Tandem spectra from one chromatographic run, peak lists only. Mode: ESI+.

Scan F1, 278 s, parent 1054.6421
136.078;21
181.101;8
199.185;19
211.148;11
227.180;33
231.175;9
258.114;16
292.135;35
324.235;8
390.247;16
405.222;10
407.274;10
421.180;33
441.317;28
518.307;24
534.266;17
619.358;13
647.354;61
648.356;21
730.967;9
843.477;12
844.490;8
939.055;12
939.559;12
956.563;12
995.600;10
996.101;10
1054.642;100

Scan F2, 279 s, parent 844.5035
183.154;32
187.148;100
188.151;11
211.149;38
212.153;6
215.144;40
216.146;5
217.087;6
245.192;13
251.154;5
316.193;10
342.246;93
343.249;18
413.212;5
431.224;15
431.284;5
461.297;5
502.298;5
530.293;7
552.389;8
583.336;5
607.335;6
674.384;5
722.413;6
722.914;5
778.956;5
809.400;6
844.505;14

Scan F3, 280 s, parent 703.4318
70.067;29
86.099;66
120.083;18
129.106;16
136.079;100
169.138;29
181.101;39
183.153;26
197.133;16
199.186;74
211.150;26
227.180;86
228.184;13
231.175;87
232.179;14
258.114;33
275.107;13
292.134;70
293.136;20
324.235;14
390.247;23
407.272;16
421.182;39
422.186;14
518.314;21
647.354;45
648.363;13
683.412;18

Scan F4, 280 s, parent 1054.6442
136.079;30
181.101;16
199.185;25
211.150;15
227.107;14
227.180;48
231.176;15
245.122;18
258.114;23
292.136;48
326.178;17
390.247;24
405.223;16
421.181;36
441.318;36
453.254;13
475.232;25
518.309;28
534.269;23
583.337;30
619.359;17
647.354;70
648.358;28
653.375;24
843.482;15
939.563;15
956.563;16
1054.644;100

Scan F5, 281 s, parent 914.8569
169.139;18
173.130;20
197.132;23
199.112;22
201.129;23
217.138;16
226.122;24
227.107;72
245.120;43
249.131;19
296.203;23
326.179;38
340.170;50
342.188;40
425.264;15
453.257;48
455.278;37
475.233;80
476.234;23
583.337;100
584.341;33
625.380;15
635.364;21
638.366;24
653.376;63
654.378;22
809.438;24
908.503;16

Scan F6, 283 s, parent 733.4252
70.067;15
120.084;18
150.062;25
164.078;28
169.137;30
197.132;36
199.112;31
211.149;25
217.139;16
227.107;84
245.134;18
249.131;25
263.148;22
296.203;39
308.203;16
326.178;41
342.188;46
358.221;18
395.276;19
427.278;22
455.275;42
472.302;23
475.235;19
486.282;16
555.338;24
583.336;100
584.341;38
638.369;17

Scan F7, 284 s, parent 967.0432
136.079;23
169.137;20
197.132;22
199.113;25
217.138;30
227.108;79
235.149;37
245.134;22
249.133;25
263.145;26
296.204;28
308.203;21
326.179;57
340.169;21
342.189;36
391.241;22
455.274;41
472.301;22
475.233;92
476.235;22
537.315;27
583.336;100
584.339;33
638.364;41
809.434;21
887.983;24
888.487;28
908.509;21

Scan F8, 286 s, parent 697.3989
86.098;28
101.074;15
110.075;10
142.125;8
146.065;10
159.095;18
183.153;32
187.148;100
188.074;85
188.106;10
188.150;14
189.077;13
205.101;56
206.103;9
211.150;17
215.143;33
216.147;8
217.088;7
227.110;8
242.155;12
251.158;8
292.135;42
324.235;13
355.272;10
402.186;10
583.330;8
615.847;8
674.382;10

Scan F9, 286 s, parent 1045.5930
187.148;60
188.073;17
205.101;23
211.149;23
215.143;37
242.154;23
292.134;38
324.236;20
344.189;48
355.271;59
356.271;26
373.283;66
374.287;27
402.187;32
420.198;43
431.223;28
431.286;30
452.296;22
533.284;20
583.336;20
632.427;23
632.928;100
633.426;70
633.931;34
743.423;52
744.428;23
899.529;19
1045.590;45

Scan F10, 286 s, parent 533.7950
70.068;6
120.083;100
121.085;10
123.059;6
163.079;4
169.100;14
180.105;54
181.108;7
199.113;14
217.138;27
219.153;33
220.156;4
227.108;34
228.109;8
245.136;22
246.140;5
247.149;15
296.165;4
298.183;5
316.173;6
318.190;5
326.178;10
362.239;10
374.176;5
415.237;4
447.251;6
465.264;12
471.233;10

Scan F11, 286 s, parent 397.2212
107.052;34
107.088;4
139.041;13
141.023;4
147.119;6
153.024;4
159.120;4
165.021;38
166.026;8
179.038;15
183.033;13
195.031;7
215.076;5
243.068;5
253.197;7
254.120;10
254.207;4
255.070;7
257.086;4
272.134;100
273.138;24
273.168;5
274.141;4
285.084;5
289.074;5
301.074;5
327.239;23
328.241;9

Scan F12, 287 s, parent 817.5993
147.120;1
159.120;4
161.136;2
173.136;1
181.126;1
193.126;1
195.142;1
207.142;1
213.168;1
247.174;1
273.191;1
313.223;3
319.249;2
337.260;11
338.263;3
343.270;2
345.286;1
355.271;100
356.274;27
357.277;4
373.282;60
374.285;17
375.288;2
391.293;3

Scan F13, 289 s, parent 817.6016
86.098;2
120.083;2
159.120;5
161.135;2
173.135;3
187.147;2
201.130;2
207.144;2
217.140;2
221.160;3
227.104;2
245.160;3
247.176;2
319.251;2
337.260;13
338.264;4
343.268;3
353.256;5
354.262;3
355.271;100
356.276;27
357.279;5
371.268;6
373.281;81
374.286;22
375.287;3
391.291;4
421.220;6

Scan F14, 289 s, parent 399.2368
83.089;1
107.052;27
108.054;3
108.083;19
126.094;6
150.095;21
151.096;2
166.089;4
167.097;6
168.105;100
169.108;11
180.106;5
197.100;1
214.127;26
215.131;3
233.169;6
256.139;4
272.133;3
274.149;69
275.154;13
275.180;8
276.152;1
276.187;2
293.192;11
294.196;2
339.213;6
340.218;2
399.237;3

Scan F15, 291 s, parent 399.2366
107.052;23
108.084;31
126.091;5
150.092;16
166.090;10
167.098;13
168.105;100
169.106;13
180.106;9
214.129;33
215.132;9
272.133;9
274.149;49
275.161;8
339.217;5

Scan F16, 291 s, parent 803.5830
159.118;1
213.169;1
231.143;1
281.232;1
305.232;1
323.244;6
324.247;2
337.260;1
341.255;100
342.258;24
343.261;3
355.270;9
356.274;2
359.266;47
360.269;11
361.271;1
373.281;7
374.285;2
377.276;4
378.279;1
412.315;4

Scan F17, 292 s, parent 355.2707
143.089;100
145.104;92
155.088;23
157.105;69
159.120;24
169.105;56
170.112;32
171.120;41
183.121;74
184.127;20
185.136;62
196.128;36
197.136;35
199.152;43
209.137;65
210.145;30
223.153;23
225.169;76
227.148;58
235.153;99
245.159;73
253.164;53
271.175;60
285.190;37
297.192;76
317.233;44
335.245;39
353.255;58

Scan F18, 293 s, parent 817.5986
193.126;2
227.149;2
245.159;13
246.162;5
253.164;4
254.167;1
271.175;17
272.178;7
285.190;2
297.191;3
311.207;2
312.210;2
317.233;6
318.238;3
335.244;30
336.247;17
337.254;4
353.255;100
354.258;64
355.268;23
356.273;5
371.266;46
372.269;30
373.280;16
374.285;4
389.277;34
390.281;27
391.284;5

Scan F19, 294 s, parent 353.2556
143.089;100
145.104;84
155.089;25
157.104;67
169.105;46
170.112;32
171.121;44
183.121;63
184.127;19
185.136;58
196.128;31
197.135;31
199.152;33
209.137;64
210.143;22
223.153;22
225.169;57
227.147;49
235.154;67
243.144;21
245.159;68
253.164;44
271.175;55
285.191;32
297.192;61
317.233;37
335.245;38
353.256;58

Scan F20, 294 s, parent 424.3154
133.104;7
143.090;7
145.104;10
147.121;9
179.038;6
199.152;8
209.137;7
211.151;7
213.168;15
225.167;8
227.147;7
243.144;20
245.158;15
253.164;6
271.175;11
285.191;6
307.248;27
308.252;8
311.210;6
317.234;6
325.260;8
335.244;33
336.250;9
353.256;100
354.259;28
371.266;36
372.270;11
389.278;11

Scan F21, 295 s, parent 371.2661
105.072;19
107.088;28
119.088;32
121.104;20
131.088;18
133.104;50
135.119;33
145.104;37
147.119;50
149.136;21
159.120;73
161.137;38
171.120;16
173.135;31
175.152;16
177.131;16
185.137;27
187.152;17
195.141;19
199.153;32
201.167;18
211.152;16
213.168;27
225.169;17
229.164;17
337.258;18
353.254;25
355.272;100

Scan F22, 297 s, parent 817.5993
145.104;1
147.120;1
159.120;6
161.135;2
173.136;2
175.152;1
193.126;1
195.142;1
199.153;1
207.142;1
213.168;1
319.248;3
337.260;14
338.263;4
343.270;3
345.285;2
353.255;1
355.271;100
356.274;27
357.278;3
371.266;2
373.282;77
374.285;22
375.288;3
389.277;1
391.293;25
392.296;7
393.299;1

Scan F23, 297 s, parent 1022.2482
136.078;2
159.121;3
173.133;2
183.153;2
187.149;2
197.131;2
201.127;3
227.107;3
231.175;2
300.197;4
319.249;2
326.178;3
337.259;10
338.264;3
343.268;2
355.270;64
356.275;16
373.281;100
374.284;20
375.287;3
391.292;50
392.296;12
393.299;3
457.161;2
475.167;2
475.232;2
583.335;4
818.605;2

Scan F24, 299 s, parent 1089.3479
120.084;13
159.116;8
187.111;12
187.148;26
212.145;10
215.143;9
278.156;9
295.146;9
296.167;9
313.157;10
323.178;39
382.215;9
392.201;52
393.202;8
395.238;15
410.212;26
411.215;9
491.270;32
492.277;10
509.282;14
526.278;17
543.325;15
640.382;100
641.381;29
642.384;8
673.349;11
787.453;8
1014.222;9

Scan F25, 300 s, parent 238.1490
109.067;13
117.070;4
119.086;10
136.114;25
137.096;6
148.078;16
150.130;5
162.094;4
178.126;100
179.130;8
238.150;10

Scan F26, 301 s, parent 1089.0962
120.084;18
159.115;8
187.111;10
187.148;23
212.146;9
215.143;12
226.126;8
231.175;8
295.147;10
295.184;9
296.167;8
323.178;36
382.217;9
392.201;49
393.203;10
395.237;14
410.214;32
411.214;8
491.273;37
492.274;10
509.282;11
526.282;17
527.290;8
543.327;14
640.380;100
641.381;38
642.386;9
673.353;10

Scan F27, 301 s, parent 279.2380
95.089;3
109.102;3
135.120;2
154.081;2
171.041;4
173.055;7
173.098;2
188.078;2
201.051;100
202.055;9
202.103;3
219.061;82
220.066;9

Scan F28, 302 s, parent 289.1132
93.073;5
105.074;4
107.052;100
108.055;8
119.088;5
137.063;4
141.056;5
147.049;10
147.119;4
165.058;15
166.089;7
167.037;18
168.038;3
183.070;23
189.132;4
287.092;4

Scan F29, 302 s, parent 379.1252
107.051;6
123.010;2
141.021;2
147.047;6
153.021;9
165.022;100
166.025;9
179.036;1
183.032;16
184.036;1
191.037;2
243.070;1
259.066;3
273.081;20
274.084;3
285.082;14
286.086;1
376.292;1
379.127;3

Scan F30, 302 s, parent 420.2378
119.089;1
124.080;1
125.099;2
130.067;16
135.081;2
147.119;2
149.097;1
165.022;4
166.091;25
167.090;3
180.105;7
191.038;3
235.124;2
236.143;2
253.198;2
277.139;3
280.128;3
285.081;2
295.151;100
296.156;26
297.159;4
353.251;6
371.268;2

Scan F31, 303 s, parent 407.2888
95.088;10
119.088;11
131.087;15
133.104;15
135.119;23
143.087;10
145.104;14
147.120;27
149.135;11
157.104;21
159.120;27
161.134;11
175.116;11
177.131;13
185.136;10
197.137;13
199.151;11
211.152;12
213.168;10
252.193;11
307.249;11
335.244;48
336.247;11
343.271;14
353.256;100
354.258;24
371.266;27
390.272;32

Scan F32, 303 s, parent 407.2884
95.088;12
105.072;12
107.088;12
121.103;12
131.088;10
133.104;15
135.120;22
145.104;21
147.120;22
157.104;22
159.120;32
161.136;19
171.120;12
173.136;14
175.115;10
177.129;11
185.137;15
195.142;10
197.137;11
199.151;15
211.153;13
317.233;12
335.244;32
353.254;100
354.258;28
355.269;31
371.267;38
390.271;11

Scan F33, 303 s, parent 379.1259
107.052;8
141.021;2
147.047;6
153.022;13
165.022;100
166.026;7
183.032;19
184.036;2
191.038;2
243.070;1
259.068;1
273.081;17
274.084;3
285.082;11
286.085;2
376.294;2
377.294;1
379.129;3

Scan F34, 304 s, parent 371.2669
105.072;14
109.103;19
119.088;25
121.104;16
131.089;18
133.104;36
135.121;33
143.088;15
145.104;37
147.120;58
149.136;20
157.105;22
159.121;75
161.136;53
171.117;15
173.138;23
185.137;34
197.138;29
199.151;40
211.151;15
213.167;15
225.168;18
253.201;16
337.257;19
353.255;94
354.258;23
355.270;100
371.267;30

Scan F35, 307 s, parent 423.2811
108.081;3
109.104;3
126.093;3
130.068;100
131.070;13
133.101;4
145.104;4
147.118;3
149.097;8
149.136;3
159.123;3
165.019;3
168.105;38
169.113;3
180.105;26
181.107;3
187.112;3
189.132;3
195.142;3
199.152;6
207.072;3
240.238;3
275.184;4
293.191;3
323.241;5
341.255;10
405.267;9
406.279;2

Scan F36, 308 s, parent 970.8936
86.099;37
136.078;39
169.138;36
183.153;39
197.133;26
211.148;41
219.084;33
231.175;100
247.081;27
292.135;37
324.237;25
339.211;79
344.137;44
410.252;38
421.180;22
441.317;46
557.317;20
585.279;25
616.385;22
656.322;34
670.406;24
730.966;25
731.466;25
783.496;24
803.395;26
916.478;29
917.482;19
921.543;20

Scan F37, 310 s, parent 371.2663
105.072;12
107.088;18
119.088;23
121.103;11
131.087;13
133.104;25
135.120;12
145.104;31
147.120;26
157.104;14
159.119;29
161.136;12
171.120;14
173.137;15
183.120;11
185.137;21
199.152;19
211.152;23
213.168;19
245.158;13
247.174;33
253.201;11
259.175;20
261.189;20
335.243;11
353.255;45
355.271;57
371.267;100

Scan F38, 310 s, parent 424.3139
107.088;5
119.088;7
133.104;10
145.104;8
147.120;13
159.120;10
161.136;14
173.137;6
199.153;7
207.141;7
211.153;7
213.168;9
229.163;6
231.179;8
245.159;11
247.175;17
259.176;9
261.190;13
335.244;12
337.260;7
353.256;35
354.259;9
355.271;100
356.276;21
371.266;91
372.270;27
373.281;52
374.285;12

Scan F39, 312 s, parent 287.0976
91.056;3
107.050;1
111.047;2
119.052;18
120.054;1
123.047;2
147.047;44
148.049;3
167.037;100
168.040;7
287.097;12

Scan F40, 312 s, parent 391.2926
105.072;8
107.088;8
119.088;10
131.088;6
133.104;13
135.119;6
145.104;14
147.119;17
157.104;6
159.120;14
161.136;14
171.120;6
173.136;6
175.152;7
193.126;6
199.152;9
207.143;8
213.168;28
227.184;8
241.201;6
245.158;9
247.174;7
259.174;7
261.190;7
337.261;7
355.271;100
356.274;22
373.282;5

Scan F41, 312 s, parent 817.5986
213.168;1
245.159;2
319.249;1
337.260;4
338.263;1
355.271;100
356.274;30
357.277;4
373.282;65
374.285;19
375.288;2
391.293;2

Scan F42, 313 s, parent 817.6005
245.159;2
319.249;1
337.260;4
338.263;1
355.271;100
356.274;28
357.277;3
373.282;60
374.285;17
375.288;2
391.293;2

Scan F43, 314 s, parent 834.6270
245.159;1
337.260;3
355.271;100
356.274;26
357.277;3
373.282;98
374.285;27
375.288;3
391.293;10
392.296;2
426.331;31
427.333;9
428.336;1
431.286;25
432.289;3
449.297;2
465.263;2
632.425;1
799.589;1
817.600;3
818.601;2

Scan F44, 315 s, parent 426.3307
107.088;3
119.088;2
133.104;3
145.104;5
147.119;6
159.120;5
161.135;3
173.138;2
185.138;3
199.151;5
211.153;3
213.169;9
227.148;2
227.184;5
245.159;7
247.175;4
254.209;4
255.215;3
259.175;3
261.189;4
273.191;3
319.248;3
337.261;5
355.271;100
356.275;27
357.276;3
373.283;8
411.231;4

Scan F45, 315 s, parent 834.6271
245.159;1
319.247;1
337.260;4
355.271;100
356.275;26
357.279;3
373.282;93
374.286;26
375.287;3
391.294;8
392.297;2
426.331;27
427.333;8
428.337;1
429.270;1
431.286;17
432.290;3
817.598;3
818.600;1

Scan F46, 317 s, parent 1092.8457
120.084;22
159.115;9
187.111;14
187.149;33
215.144;15
231.175;10
296.167;13
310.147;11
323.178;12
338.179;28
367.243;12
392.201;19
395.238;20
407.202;50
408.202;11
410.213;11
425.214;35
491.271;15
506.272;30
524.287;11
526.281;19
640.380;15
641.368;10
654.394;9
655.380;100
656.383;34
673.352;16
1014.218;9

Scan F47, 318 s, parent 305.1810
105.074;8
121.105;6
123.083;8
135.083;15
137.065;5
149.099;15
151.078;100
152.083;9
159.085;7
163.078;8
163.116;7
165.095;8
173.099;7
175.081;14
175.115;6
176.085;14
177.094;32
180.100;8
188.086;10
189.095;85
190.097;12
191.111;57
203.110;25
217.124;14
229.129;9
231.142;6
259.171;6
269.160;7

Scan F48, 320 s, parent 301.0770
105.072;4
107.052;4
119.089;3
145.105;4
151.035;3
167.038;10
179.037;5
180.104;5
240.237;6
245.083;3
258.056;17
272.076;4
286.053;26
301.077;100

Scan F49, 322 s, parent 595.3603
124.077;5
126.093;1
164.074;1
166.089;1
180.105;100
181.109;12
182.112;1
303.176;47
304.179;8
305.186;2
343.172;7
344.179;5
345.186;3
357.284;2
468.259;6
469.258;1
470.274;5
471.278;2

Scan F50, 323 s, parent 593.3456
124.078;5
164.073;1
180.105;100
181.108;11
299.095;1
303.177;54
304.179;11
305.192;1
343.173;10
344.179;6
345.185;3
468.260;7
469.263;2
470.271;2

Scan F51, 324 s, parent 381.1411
107.051;87
108.055;6
121.031;2
123.010;2
137.026;1
139.042;20
140.046;2
141.020;2
147.047;4
153.020;7
163.042;29
164.045;3
165.021;64
166.024;5
169.052;8
181.054;100
182.057;9
183.033;11
193.054;10
194.057;2
213.094;1
269.085;5
273.081;12
274.084;3
275.095;5
285.080;6
287.096;19
288.102;3

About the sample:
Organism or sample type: Mus musculus
Instrument: impact
Run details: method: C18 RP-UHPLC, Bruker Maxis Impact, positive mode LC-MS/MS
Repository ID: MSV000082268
